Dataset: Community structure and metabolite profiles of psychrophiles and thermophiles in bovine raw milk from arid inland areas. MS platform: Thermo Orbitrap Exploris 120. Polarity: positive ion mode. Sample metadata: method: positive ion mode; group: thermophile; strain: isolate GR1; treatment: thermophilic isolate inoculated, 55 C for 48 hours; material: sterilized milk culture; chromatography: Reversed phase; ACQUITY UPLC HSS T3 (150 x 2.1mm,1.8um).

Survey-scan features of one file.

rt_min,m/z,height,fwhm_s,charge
5.90,700.518,7.0e4,1,-
5.91,419.315,2.3e5,3,2
5.91,418.390,8.4e4,2,-
5.91,408.310,4.7e4,2,-
5.91,113.060,2.0e5,4,-
5.91,231.125,4.8e4,9,-
5.91,390.214,3.9e4,3,-
5.92,395.169,8.5e4,4,-
5.92,447.369,5.5e4,2,-
5.92,282.316,4.2e4,3,-
5.92,318.192,2.7e5,5,-
5.92,301.165,1.4e5,4,-
5.92,837.622,5.8e4,2,-
5.93,252.124,1.6e5,3,-
5.93,346.223,1.4e5,4,-
5.93,253.144,1.3e5,2,-
5.93,311.185,5.4e4,5,-
5.93,370.333,5.0e4,2,-
5.93,872.576,4.1e4,3,-
5.93,334.115,4.0e4,1,-
5.93,446.195,9.3e4,2,-
5.93,424.213,8.1e4,2,-
5.93,333.205,4.6e4,4,-
5.94,251.165,1.3e5,3,-
5.94,198.186,6.0e4,5,-
5.94,317.137,3.8e4,4,-
5.94,290.210,3.4e5,3,1
5.94,268.228,2.4e5,3,1
5.94,365.231,4.7e4,3,-
5.95,315.196,4.7e4,14,-
5.95,751.621,3.2e5,3,1
5.95,431.325,5.9e4,6,-
5.95,572.247,5.5e4,3,-
5.95,172.170,5.2e4,4,-
5.95,600.278,4.4e4,1,-
5.95,577.202,8.3e4,3,-
5.95,291.196,4.3e4,9,-
5.96,328.322,2.9e5,3,1
5.96,310.236,2.5e5,2,1
5.96,987.407,5.9e4,3,-
5.96,389.233,3.4e5,3,1
5.96,301.108,1.9e5,3,1
5.96,688.234,1.6e5,3,1
5.96,711.310,7.2e4,2,-
5.96,329.231,5.3e4,2,-
5.96,717.445,5.1e4,8,-
5.96,125.084,4.5e4,3,-
5.96,414.382,4.2e4,7,-
5.97,358.333,3.2e5,2,1
5.97,411.216,2.0e5,3,1
5.97,209.191,1.9e5,4,-
5.97,354.265,1.3e5,2,-
5.97,724.441,7.9e4,2,1
5.97,702.508,4.6e4,3,-
5.97,738.356,3.9e4,1,-
5.97,356.353,3.0e5,4,1
5.97,328.358,1.3e5,3,-
5.97,340.322,6.2e4,3,-
5.97,683.279,5.7e4,2,-
5.97,454.172,4.4e4,2,-
5.97,811.670,4.4e4,5,-
5.97,857.509,4.4e4,5,-
5.97,522.139,4.0e4,7,-
5.97,778.537,3.8e4,4,-
5.98,191.144,1.8e5,3,-
5.98,119.086,1.1e5,2,-
5.98,281.139,8.8e4,3,-
5.98,191.180,8.1e4,5,-
5.98,743.312,7.2e4,3,1
5.98,400.380,7.1e4,2,-
5.98,397.202,7.9e4,3,-
5.98,135.081,7.6e4,3,-
5.98,352.322,6.5e4,6,-
5.98,295.118,6.1e4,2,-
5.98,281.248,5.4e4,19,-
5.98,105.034,4.3e4,2,-
5.98,225.132,4.2e4,7,-
5.99,186.186,1.3e5,2,-
5.99,421.257,6.0e4,2,-
5.99,929.469,5.3e4,2,-
5.99,372.348,4.5e4,6,-
5.99,542.427,4.0e4,6,-
5.99,344.353,3.0e5,3,1
5.99,510.309,7.6e4,2,-
5.99,367.247,5.4e4,7,-
5.99,544.407,5.3e4,1,-
5.99,915.565,4.2e4,3,-
6.00,410.325,7.8e4,3,-
6.00,500.381,6.1e4,2,-
6.00,223.170,4.4e4,4,-
6.00,234.163,1.2e5,3,-
6.00,282.316,8.2e4,3,-
6.00,448.837,6.3e4,4,-
6.00,318.241,6.0e4,3,-
6.00,236.160,5.1e4,1,-
6.00,175.149,3.9e4,9,-
6.01,235.133,2.3e5,3,1
6.01,257.116,1.6e5,3,-
6.01,388.343,1.6e5,3,1
6.01,398.829,9.5e4,3,-
6.01,542.391,9.3e4,4,-
6.01,547.347,7.6e4,3,-
6.01,452.279,6.5e4,4,-
6.01,456.354,6.4e4,3,-
6.01,313.330,5.9e4,13,-
6.01,721.427,4.7e4,2,-
6.01,221.994,4.3e4,20,-
6.01,263.222,4.3e4,1,-
6.01,151.097,4.1e4,3,-
6.01,285.205,8.6e4,3,-
6.01,269.166,6.9e4,2,-
6.01,407.333,6.4e4,19,-
6.01,302.270,4.8e4,7,-
6.01,180.139,4.8e4,2,-
6.01,189.081,4.3e4,5,-
6.02,426.323,1.8e5,3,2
6.02,344.280,1.4e5,3,-
6.02,278.249,7.8e4,5,-
6.02,795.647,5.8e4,5,-
6.02,412.328,5.7e4,2,-
6.02,307.226,4.9e4,2,-
6.02,453.336,4.3e4,5,-
6.02,471.348,4.2e4,3,-
6.02,219.175,2.6e5,3,1
6.02,398.327,1.6e5,4,-
6.02,101.509,4.5e4,2,-
6.02,307.249,4.3e4,1,-
6.03,402.359,2.5e5,2,1
6.03,448.336,1.1e5,4,-
6.03,300.290,7.8e4,5,-
6.03,197.154,6.5e4,4,-
6.03,292.226,5.2e4,7,-
6.03,290.285,5.1e4,4,-
6.03,711.285,5.0e4,1,-
6.03,373.257,4.9e4,1,-
6.03,329.231,4.7e4,3,-
6.03,312.327,2.0e5,23,-
6.03,140.068,1.8e5,19,-
6.03,320.259,9.4e4,2,-
6.03,355.071,6.5e4,3,-
6.03,360.252,4.1e4,1,-
6.03,496.386,4.0e4,2,-
6.04,268.301,9.3e4,3,-
6.04,735.444,7.4e4,2,-
6.04,342.338,5.5e4,7,-
6.04,319.227,5.0e4,4,-
6.04,102.034,4.3e4,3,-
6.04,432.239,1.6e5,3,-
6.04,647.391,6.1e4,3,-
6.04,314.343,5.6e4,5,-
6.04,395.170,5.2e4,3,-
6.04,454.334,4.2e4,3,-
6.05,345.357,8.4e4,3,-
6.05,758.223,5.4e4,11,-
6.05,539.211,4.7e4,1,-
6.05,270.244,4.2e4,4,-
6.05,383.368,4.0e4,3,-
6.05,129.128,1.4e5,3,-
6.05,749.527,1.1e5,3,1
6.05,374.343,1.0e5,20,-
6.05,341.158,9.9e4,2,-
6.06,487.299,9.4e4,20,-
6.06,677.501,4.5e4,5,-
6.06,408.333,4.3e4,2,-
6.06,346.333,4.1e4,2,-
6.06,354.301,3.6e5,3,2
6.06,244.228,1.8e5,2,-
6.06,459.289,8.0e4,11,-
6.06,513.356,8.0e4,2,-
6.06,687.203,6.8e4,12,-
6.06,203.144,6.5e4,3,-
6.06,542.123,5.1e4,10,-
6.06,612.184,1.5e5,17,-
6.06,393.275,1.3e5,13,-
6.06,418.245,1.0e5,6,-
6.06,594.364,7.1e4,3,-
6.06,265.180,5.1e4,2,-
6.06,108.023,4.8e4,3,-
6.06,289.294,4.6e4,7,-
6.07,427.026,7.5e4,2,-
6.07,478.295,7.3e4,6,-
6.07,405.044,7.1e4,2,-
6.07,298.348,5.7e4,3,-
6.07,446.276,5.5e4,4,-
6.07,747.610,4.9e4,8,-
6.07,707.595,4.5e4,2,-
6.07,564.198,4.3e4,13,-
6.07,280.098,4.3e4,3,-
6.07,852.552,3.8e4,3,-
6.07,293.212,1.5e5,4,-
6.07,253.163,1.1e5,3,-
6.07,637.466,7.5e4,4,-
6.07,526.294,6.1e4,3,-
6.07,119.086,4.4e4,4,-
6.07,265.217,4.3e4,3,-
6.07,697.450,3.9e4,2,-
6.08,483.367,1.6e5,3,1
6.08,425.364,1.1e5,2,-
6.08,305.210,4.3e4,5,-
6.08,311.223,8.4e4,5,-
6.08,262.156,8.3e4,2,-
6.08,280.264,5.3e4,2,-
6.08,300.327,4.7e4,4,-
6.08,503.109,4.3e4,7,-
6.08,764.522,4.1e4,3,-
6.09,335.220,3.1e5,4,1
6.09,315.121,1.2e5,3,-
6.09,342.374,8.0e4,6,-
6.09,482.365,5.4e4,9,-
6.09,150.027,4.9e4,12,-
6.09,542.427,4.0e4,5,-
6.10,227.201,2.1e5,3,-
6.10,249.183,1.8e5,3,-
6.10,495.301,6.8e4,13,-
6.10,454.334,5.6e4,4,-
6.10,132.531,4.6e4,5,-
6.10,267.196,4.2e4,14,-
6.10,330.301,2.9e5,3,1
6.10,502.294,1.2e5,5,-
6.10,545.328,1.1e5,13,1
6.10,306.243,7.6e4,2,-
6.10,160.112,6.6e4,2,-
6.10,437.306,5.3e4,6,-
6.10,512.417,4.9e4,5,-
6.10,100.014,4.4e4,2,-
6.10,411.363,4.1e4,3,-
6.10,124.040,4.1e4,2,-
6.10,239.665,3.3e5,2,2
6.10,313.238,2.1e5,4,-
6.10,423.200,1.9e5,5,-
6.10,708.397,1.2e5,13,-
6.10,372.348,1.1e5,3,-
6.10,283.264,9.7e4,16,-
6.10,121.029,9.3e4,2,-
6.10,218.155,8.5e4,2,-
6.10,829.349,7.2e4,2,-
6.10,341.196,6.7e4,4,-
6.10,504.325,5.8e4,18,-
6.10,383.205,3.9e4,8,-
6.11,149.060,3.3e5,2,-
6.11,519.408,1.0e5,2,-
6.11,813.282,5.0e4,2,-
6.11,388.343,4.7e4,3,-
6.11,817.707,4.4e4,2,-
6.11,774.601,4.1e4,6,-
6.11,518.407,1.8e5,2,-
6.11,123.081,1.4e5,2,-
6.11,449.373,9.5e4,2,-
6.11,356.390,7.8e4,3,-
6.11,553.512,5.4e4,8,-
6.11,923.533,4.1e4,2,-
6.12,337.106,1.3e5,3,-
6.12,371.364,9.6e4,2,-
6.12,112.520,5.6e4,2,-
6.12,902.553,5.4e4,5,-
6.12,741.445,5.1e4,6,-
6.12,841.592,4.6e4,9,-
6.12,667.512,4.4e4,8,-
6.12,482.326,4.0e4,4,-
6.12,417.241,4.0e4,3,-
6.12,284.332,3.5e5,4,1
6.12,446.195,1.1e5,3,-
6.12,416.338,4.7e4,1,-
6.12,442.427,4.4e4,2,-
6.12,221.995,3.9e4,6,-
6.13,327.009,2.6e5,3,-
6.13,329.007,1.5e5,3,-
6.13,318.099,1.3e5,2,-
6.13,477.336,5.9e4,9,-
6.13,438.320,5.2e4,6,-
6.13,331.341,5.2e4,5,-
6.13,424.364,4.9e4,3,-
6.13,704.581,4.8e4,9,-
6.13,271.228,4.6e4,10,-
6.13,156.991,4.5e4,3,-
6.13,694.531,4.0e4,2,-
6.13,424.214,1.2e5,3,-
6.13,116.053,5.6e4,1,-
6.13,192.139,5.2e4,3,-
6.13,533.361,5.0e4,5,-
6.13,697.450,4.4e4,3,-
6.13,778.537,4.3e4,4,-
6.14,353.270,6.5e4,5,-
6.14,368.035,5.3e4,1,-
6.14,294.243,4.6e4,2,-
6.14,283.227,4.1e4,5,-
6.14,707.393,2.6e5,20,-
6.14,402.395,1.2e5,2,-
6.14,277.180,1.0e5,4,-
6.14,316.159,7.9e4,3,-
6.14,333.205,6.5e4,7,-
6.14,124.040,4.3e4,5,-
6.14,328.322,3.9e4,2,-
6.15,199.170,1.4e5,3,-
6.15,111.117,1.3e5,3,-
6.15,302.270,1.0e5,4,-
6.15,797.322,7.9e4,3,1
6.15,730.470,4.6e4,7,-
6.15,196.092,3.9e4,3,-
6.15,312.363,1.8e5,3,-
6.15,331.181,1.3e5,2,-
6.15,325.217,6.7e4,3,-
6.15,924.466,5.0e4,2,-
6.15,129.066,5.0e4,3,-
6.15,789.677,5.0e4,10,-
6.15,323.221,4.7e4,4,-
6.16,504.282,9.9e4,3,-
6.16,564.199,5.1e4,1,-
6.16,474.323,4.5e4,3,-
6.16,517.425,4.5e4,2,-
6.16,189.081,3.8e4,5,-
6.16,509.237,1.8e5,3,1
6.16,532.314,5.9e4,3,-
6.16,255.233,4.5e4,3,-
6.16,792.367,4.0e4,1,-
6.17,145.986,5.7e4,5,-
6.17,282.316,5.1e4,3,-
6.17,263.238,4.4e4,5,-
6.17,904.569,4.1e4,4,-
6.17,112.520,3.9e4,2,-
6.17,367.247,5.5e4,5,-
6.17,143.034,5.2e4,1,-
6.17,591.500,5.0e4,4,-
6.17,597.490,4.3e4,8,-
6.18,409.257,6.3e4,2,-
6.18,584.474,6.0e4,9,-
6.18,720.550,5.4e4,10,-
6.18,320.257,5.1e4,1,-
6.18,350.343,2.1e5,4,1
6.18,280.264,7.8e4,3,-
6.18,293.301,7.7e4,13,-
6.18,281.248,6.9e4,10,-
6.18,270.244,6.3e4,6,-
6.19,274.092,8.2e4,8,-
6.19,237.186,6.7e4,13,-
6.19,811.671,6.3e4,10,-
6.19,351.253,5.2e4,3,-
6.19,390.374,5.2e4,2,-
6.19,817.707,3.8e4,4,-
6.19,326.379,2.6e5,3,-
6.19,368.354,1.5e5,3,-
6.19,299.063,1.0e5,5,-
6.19,859.535,5.6e4,18,-
6.19,225.061,5.6e4,2,-
6.19,201.164,5.4e4,4,-
6.19,509.280,5.3e4,15,-
6.19,677.501,4.9e4,7,-
6.20,224.989,9.9e4,8,-
6.20,224.064,7.7e4,3,-
6.20,304.301,5.9e4,7,-
6.20,202.181,3.9e4,2,-
6.20,298.311,1.4e5,10,-
6.20,835.527,9.4e4,29,-
6.20,401.346,7.4e4,16,-
6.20,186.186,6.5e4,1,-
6.20,518.378,6.0e4,6,-
6.20,137.108,5.8e4,7,-
6.20,595.508,4.8e4,5,-
6.20,296.332,4.7e4,3,-
6.20,130.522,4.6e4,2,-
6.20,305.210,4.5e4,6,-
6.20,658.511,4.3e4,3,-
6.20,193.159,6.1e4,7,-
6.20,508.583,5.4e4,11,-
6.21,734.570,1.1e5,14,-
6.21,387.331,8.4e4,2,-
6.21,205.159,7.4e4,3,-
6.21,377.320,5.9e4,4,-
6.21,712.494,5.2e4,7,-
6.21,414.395,3.6e5,2,-
6.21,343.287,8.0e4,2,-
6.21,215.126,7.8e4,21,-
6.21,595.274,6.7e4,2,-
6.21,242.101,6.0e4,1,-
6.21,667.179,5.4e4,6,-
6.21,846.549,4.4e4,5,-
6.22,296.259,7.6e4,7,-
6.22,354.338,6.3e4,3,-
6.22,950.575,5.4e4,3,-
6.22,616.503,5.4e4,4,-
6.22,759.224,5.1e4,4,-
6.22,125.084,4.9e4,9,-
6.22,386.327,3.4e5,3,-
6.22,380.352,2.3e5,3,1
6.22,298.348,1.5e5,3,-
6.22,383.368,1.0e5,16,-
6.22,213.114,7.3e4,22,-
6.22,457.369,7.1e4,3,-
6.22,309.328,6.9e4,2,-
6.22,441.229,6.8e4,7,-
6.22,418.336,6.8e4,3,-
6.22,271.228,5.5e4,2,-
6.22,561.489,5.3e4,22,-
6.22,602.524,4.9e4,2,-
6.22,126.055,4.5e4,3,-
6.23,539.290,7.4e4,21,-
6.23,530.336,7.1e4,2,-
6.23,741.524,6.8e4,2,-
6.23,857.509,6.4e4,3,-
6.23,226.952,5.6e4,10,-
